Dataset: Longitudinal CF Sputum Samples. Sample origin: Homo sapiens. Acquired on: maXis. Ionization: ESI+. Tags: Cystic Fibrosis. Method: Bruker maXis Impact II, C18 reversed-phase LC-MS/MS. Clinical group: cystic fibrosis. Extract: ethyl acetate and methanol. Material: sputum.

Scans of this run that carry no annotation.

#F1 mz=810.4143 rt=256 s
167.082 7
187.108 7
205.094 7
215.138 17
231.170 11
243.163 7
270.181 7
280.168 7
298.176 7
314.149 9
318.145 7
415.254 85
416.256 7
558.254 7
562.327 22
563.339 7
581.321 9
634.237 9
637.285 7
686.333 14
695.343 8
728.373 7
737.863 9
742.360 21
742.872 9
743.359 9
743.870 7
751.368 16
751.876 10
801.398 8
806.462 6
806.800 15
807.422 13
808.416 13
810.411 100

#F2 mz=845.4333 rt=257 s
120.082 4
231.165 4
279.132 3
376.206 4
415.253 51
416.256 14
429.210 4
487.257 4
514.278 3
562.319 18
563.323 10
615.278 6
661.384 3
721.840 4
730.855 9
735.355 4
751.374 5
752.874 4
768.408 4
778.394 7
778.893 4
786.900 9
787.402 4
787.899 5
834.448 3
836.437 7
837.424 4
838.766 3
840.393 4
842.443 6
842.943 7
843.125 25
843.375 35
843.630 49
843.879 40
845.433 100

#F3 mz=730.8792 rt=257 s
120.086 17
136.074 18
171.112 17
187.143 92
201.120 18
202.083 62
215.139 65
228.135 15
229.153 37
243.136 14
259.101 91
260.198 15
263.140 29
339.200 18
344.190 37
372.189 39
415.252 100
416.251 27
429.220 14
504.281 84
505.275 26
562.315 43
563.341 14
571.340 51
573.275 15
597.346 17
615.297 17
616.346 18
630.846 16
721.880 15
727.391 28
727.727 39
728.059 15
728.351 19
728.404 55
730.877 97

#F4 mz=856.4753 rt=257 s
229.150 5
263.139 6
313.141 4
428.168 6
481.223 4
505.283 4
541.270 5
590.016 4
607.292 4
612.298 16
613.303 4
689.266 5
724.053 4
725.375 12
730.883 4
750.294 3
753.344 4
757.405 3
782.368 4
840.531 3
852.415 5
852.821 4
853.108 13
853.406 5
853.524 5
853.956 5
854.345 11
854.428 12
854.513 4
854.915 4
856.478 100

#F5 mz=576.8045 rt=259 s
120.081 99
136.074 22
157.132 26
159.091 41
166.086 16
167.082 17
171.113 21
173.127 19
185.127 22
185.160 20
201.121 33
213.095 17
217.134 35
219.147 100
229.119 17
233.130 18
245.125 27
245.148 18
247.145 35
263.137 33
300.154 54
301.152 20
314.158 24
331.136 17
334.141 31
362.205 81
364.231 16
399.237 16
413.239 21
429.275 20
453.736 17
458.094 26
476.240 18
564.326 28
568.808 16
576.798 19

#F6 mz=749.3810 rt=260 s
120.078 13
136.073 13
185.092 8
201.125 9
215.139 26
229.152 28
249.123 14
263.135 12
272.174 11
315.171 10
316.168 8
318.191 9
348.156 14
349.163 9
373.166 9
446.258 18
447.226 8
501.239 18
502.245 9
562.319 15
572.244 8
590.342 9
596.335 8
614.328 18
615.328 10
616.339 11
617.339 13
688.005 14
729.405 12
743.404 10
745.421 100
746.430 96
746.855 9
747.325 10
747.430 55
749.383 86

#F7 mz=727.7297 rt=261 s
187.143 100
188.146 10
215.139 49
229.121 4
230.075 4
330.164 16
331.169 4
377.144 4
436.773 5
591.281 4
721.388 5
721.716 7
727.728 43

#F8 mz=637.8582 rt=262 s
102.058 13
120.080 36
129.099 32
159.092 18
172.070 11
185.163 17
187.074 17
203.107 11
213.160 13
219.148 49
229.150 17
243.136 28
245.081 12
247.143 100
248.145 12
263.140 18
270.192 11
279.165 13
360.225 20
456.244 11
460.248 42
461.263 20
490.273 12
506.296 11
514.785 13
543.799 31
544.293 11
573.332 37
579.323 16
579.804 15
586.288 12
588.319 13
635.331 12
635.834 12
636.342 11
637.863 88

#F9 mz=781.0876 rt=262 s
129.102 12
200.139 59
201.136 10
226.118 8
228.134 55
229.135 16
265.149 8
297.157 18
300.184 9
342.205 17
368.227 11
383.261 10
396.214 9
407.268 9
453.247 10
454.250 10
500.282 8
514.706 12
519.241 19
539.318 10
622.312 8
625.321 8
653.358 8
680.368 8
688.359 8
705.047 60
705.379 100
705.709 90
706.045 36
706.707 12
750.841 9
775.088 8
778.426 22
778.925 10
779.430 28
781.077 28

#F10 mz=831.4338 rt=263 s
116.070 5
120.083 3
215.142 7
217.140 3
229.156 6
244.134 3
280.137 3
341.211 3
473.237 2
474.929 3
486.260 4
500.273 4
535.299 3
584.819 3
585.316 3
600.319 7
601.309 5
614.841 2
615.347 2
632.350 2
643.355 2
665.359 4
665.868 4
684.340 2
714.382 5
714.893 3
715.398 2
729.390 8
745.407 3
775.916 2
800.428 4
822.926 2
827.798 2
828.469 3
829.413 4
831.432 100

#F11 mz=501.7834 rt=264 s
86.097 25
114.092 12
120.080 18
129.106 8
159.091 100
159.111 62
160.092 11
187.082 11
187.108 34
198.127 9
202.075 8
203.139 56
215.135 8
227.171 9
240.133 8
243.134 22
272.173 35
283.139 9
287.172 12
297.154 39
300.174 19
315.166 26
328.164 8
355.172 8
357.195 9
373.183 68
374.192 20
375.194 10
400.256 18
410.238 20
428.245 12
438.213 9
455.236 11
456.240 10
483.237 20
486.271 19

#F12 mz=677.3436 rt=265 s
110.072 23
120.079 33
130.064 33
159.090 17
174.088 15
201.118 19
202.082 28
214.121 16
215.139 16
229.115 17
229.157 41
263.139 17
288.204 16
299.171 16
313.166 19
342.204 18
349.150 68
361.186 18
387.172 15
417.244 26
447.263 24
448.216 20
519.265 15
564.312 34
565.330 16
576.798 16
620.320 16
666.097 16
669.324 15
674.686 31
674.898 31
675.098 20
675.316 17
675.402 39
675.493 21
677.339 100

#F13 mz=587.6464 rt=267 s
120.081 37
159.092 17
165.097 20
197.091 22
201.125 16
214.117 34
215.131 14
229.119 10
229.151 17
230.073 17
231.108 9
248.137 13
261.162 13
263.141 17
276.135 67
277.136 15
312.119 12
313.156 25
329.145 100
330.150 19
342.205 17
378.214 10
379.194 11
397.207 62
414.229 10
423.202 11
441.213 9
442.227 11
446.270 16
517.313 30
520.274 10
522.304 18
581.965 11
587.647 36

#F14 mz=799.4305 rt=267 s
118.087 6
169.132 9
205.100 7
213.088 10
229.154 100
230.157 6
231.164 7
232.125 18
262.115 7
310.221 7
316.166 7
317.165 6
344.127 20
430.219 7
437.203 33
438.204 15
492.245 18
493.246 10
540.255 7
547.287 11
548.287 9
568.245 38
569.249 16
570.244 6
572.265 22
573.277 17
619.327 6
673.357 7
682.358 8
713.851 9
793.439 9
796.378 12
796.441 6
797.370 29
797.439 13
799.431 15

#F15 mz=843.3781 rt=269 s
215.142 16
258.147 12
276.128 13
279.162 12
280.161 10
292.172 12
392.157 10
491.734 18
524.298 9
544.326 11
571.317 11
589.935 10
600.301 13
612.660 9
614.322 10
651.374 11
686.837 11
703.361 15
708.377 9
709.323 11
745.933 11
755.314 13
760.396 16
761.083 10
766.862 11
768.322 12
797.859 10
839.394 15
839.460 32
839.964 18
840.135 11
840.438 15
841.391 10
841.462 18
841.779 13
843.372 100

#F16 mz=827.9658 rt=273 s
86.096 15
229.118 13
279.137 7
308.164 7
316.143 20
323.167 10
429.232 25
430.243 7
472.278 9
475.252 8
486.267 11
488.310 11
500.271 47
501.285 10
535.291 9
578.335 12
614.334 21
663.369 12
704.369 8
712.887 23
713.384 19
713.897 7
714.382 14
715.377 17
715.885 9
717.303 7
729.389 19
743.403 10
748.420 8
762.417 41
762.923 24
763.420 17
763.929 12
783.420 13
825.440 9
827.964 100

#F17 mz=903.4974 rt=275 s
342.204 11
344.196 4
386.214 4
441.268 14
463.264 7
467.249 5
477.265 19
478.752 4
488.733 4
530.263 5
560.351 10
588.346 31
589.341 5
633.358 7
637.361 9
646.290 4
674.365 4
677.345 8
677.835 4
688.945 4
700.687 4
739.460 5
808.614 4
810.762 4
811.047 4
817.475 4
844.480 7
864.598 5
887.988 5
890.224 4
893.994 4
900.430 6
901.447 5
901.518 6
901.719 4
903.497 100

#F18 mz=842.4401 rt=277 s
120.078 6
129.101 3
276.138 17
277.135 8
279.173 5
280.172 3
318.140 3
389.219 11
417.213 4
536.275 7
539.278 3
576.304 3
593.311 6
604.296 3
615.312 6
639.321 3
646.810 4
680.357 5
703.367 5
703.858 3
705.367 3
723.367 3
745.893 4
746.419 3
746.906 3
759.902 15
760.404 11
760.911 6
761.402 4
833.926 4
839.444 3
839.489 3
839.938 4
840.233 3
840.439 6
842.439 100

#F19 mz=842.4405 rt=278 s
120.082 3
165.100 4
229.152 3
276.136 11
279.170 9
280.172 5
327.138 3
389.218 9
390.218 3
477.237 4
536.272 4
537.290 3
576.301 2
577.305 3
593.310 4
635.378 4
680.343 3
681.352 4
689.357 4
695.855 3
702.365 3
703.364 9
703.850 8
704.858 2
704.890 2
723.365 4
746.399 2
759.902 8
760.398 12
760.902 4
822.438 2
834.420 3
835.430 3
839.464 3
840.444 8
842.438 100

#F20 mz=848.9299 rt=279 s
132.105 8
159.116 29
187.107 54
189.121 11
201.129 13
215.141 9
260.108 11
272.202 10
300.190 100
301.196 12
359.239 9
441.267 14
486.257 10
588.335 14
671.071 9
685.322 10
720.259 9
773.886 13
774.135 37
774.390 22
774.642 15
774.882 23
775.388 10
801.439 9
802.395 21
802.647 16
802.914 14
803.163 9
808.007 23
844.373 11
844.871 16
846.448 12
846.491 10
846.961 9
847.406 13
848.928 37

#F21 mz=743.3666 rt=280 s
104.053 11
120.081 13
129.100 13
215.135 8
228.129 9
245.185 20
246.089 29
247.097 11
284.164 8
288.205 12
315.114 12
327.142 10
328.220 13
329.154 9
333.115 16
341.216 9
411.241 10
429.242 10
435.161 10
448.235 13
452.195 9
480.191 12
549.296 10
555.345 23
564.308 29
622.806 9
677.343 11
677.386 9
678.385 9
679.855 9
690.281 12
691.328 9
734.343 13
734.843 17
740.882 10
743.360 100

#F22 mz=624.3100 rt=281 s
185.164 16
201.119 4
213.161 13
247.109 100
248.113 14
444.712 5
529.207 8
622.032 8
624.304 9

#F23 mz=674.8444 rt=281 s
86.117 12
120.078 31
130.063 16
132.078 18
136.073 16
137.077 18
157.131 21
159.093 27
160.090 11
229.163 15
263.067 12
263.138 100
264.139 35
302.170 20
326.183 16
332.125 14
333.118 11
376.174 13
384.765 12
414.237 17
429.209 16
433.211 19
448.211 20
451.187 11
541.263 16
564.316 16
591.054 12
595.295 13
611.092 11
639.687 12
652.471 13
654.867 11
669.130 11
671.133 13
671.707 12
673.328 18

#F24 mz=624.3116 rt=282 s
86.098 16
110.068 7
136.073 8
148.077 7
157.132 10
166.083 10
185.162 28
213.160 16
228.133 7
229.117 12
230.166 8
235.113 10
247.109 100
248.115 7
249.106 10
285.150 9
329.657 8
361.185 7
373.142 7
442.275 7
471.256 7
479.291 7
487.244 8
501.203 8
549.787 9
550.623 7
561.903 7
574.816 7
582.717 8
587.303 7
604.318 7
615.698 7
617.332 7
622.034 23
622.571 8
624.310 8

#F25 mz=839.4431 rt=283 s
120.080 13
187.068 8
216.100 20
229.153 10
247.144 7
267.131 17
276.111 8
331.134 7
347.152 11
363.160 9
364.153 10
381.173 22
440.212 31
448.218 7
494.261 19
539.285 29
571.318 8
583.810 7
592.814 10
649.349 8
649.868 8
692.871 7
703.856 7
706.370 7
756.901 42
757.414 21
757.903 9
797.388 11
830.452 10
830.933 20
831.439 18
831.928 11
835.475 8
837.403 7
837.456 9
839.443 100

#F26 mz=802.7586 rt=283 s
136.074 22
217.084 20
229.155 37
245.076 42
325.232 19
344.138 37
417.712 70
418.214 49
450.218 18
486.258 18
499.249 56
499.754 44
533.328 24
542.310 18
548.778 29
549.286 52
549.789 22
550.274 18
591.832 33
598.823 18
605.819 38
606.325 57
655.366 51
655.863 78
656.358 41
704.901 84
705.400 100
705.902 47
729.972 18
737.378 25
786.422 69
786.923 24
787.445 42
796.745 19
800.395 25
802.769 45

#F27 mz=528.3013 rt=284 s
86.098 33
87.102 11
120.079 15
124.043 13
129.103 12
143.117 12
145.061 17
159.090 10
169.130 9
170.045 20
173.127 98
187.071 30
197.125 23
199.182 24
201.121 12
205.082 60
211.138 10
215.137 12
225.126 15
229.116 37
243.132 10
255.170 11
263.129 9
342.204 27
397.251 12
398.234 10
407.230 14
411.222 11
425.238 100
426.246 9
427.242 10
457.291 11
492.314 12
494.261 10
510.328 18
511.329 10

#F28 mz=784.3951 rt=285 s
120.080 13
184.074 10
187.067 10
188.073 9
235.105 24
243.130 10
263.140 13
270.122 9
276.115 10
329.145 14
334.177 20
448.218 9
460.242 17
466.777 8
542.290 10
611.318 13
620.862 9
624.823 10
625.327 29
654.374 13
676.328 12
686.369 9
695.933 9
700.884 10
725.878 9
739.871 18
747.385 9
775.874 16
776.391 9
776.879 10
780.596 8
781.166 14
781.451 10
782.448 16
782.512 22
784.398 100

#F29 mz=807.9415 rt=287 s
201.124 7
229.117 7
229.154 100
230.160 18
231.164 9
247.147 7
249.163 7
260.159 9
263.125 9
433.768 8
441.191 10
441.275 9
518.240 7
587.777 8
609.373 9
623.305 7
638.398 7
639.341 8
644.327 13
644.845 8
680.361 10
685.879 10
688.118 7
689.685 8
693.855 16
694.355 8
723.394 8
742.384 7
750.730 8
763.724 11
790.075 9
792.360 7
798.398 10
804.404 10
805.422 9
806.422 8

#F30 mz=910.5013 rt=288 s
84.042 14
104.052 11
110.072 12
120.085 14
169.133 48
198.133 11
202.082 13
214.115 13
229.154 61
230.154 14
246.089 14
276.118 11
310.212 10
315.113 11
316.133 15
329.153 13
357.181 13
373.151 18
425.277 39
426.280 16
448.224 17
458.240 41
486.237 100
487.239 32
583.276 14
584.284 14
616.353 12
654.357 19
655.362 14
682.354 55
683.355 21
836.430 10
892.443 15
894.461 11
897.939 11
907.452 14
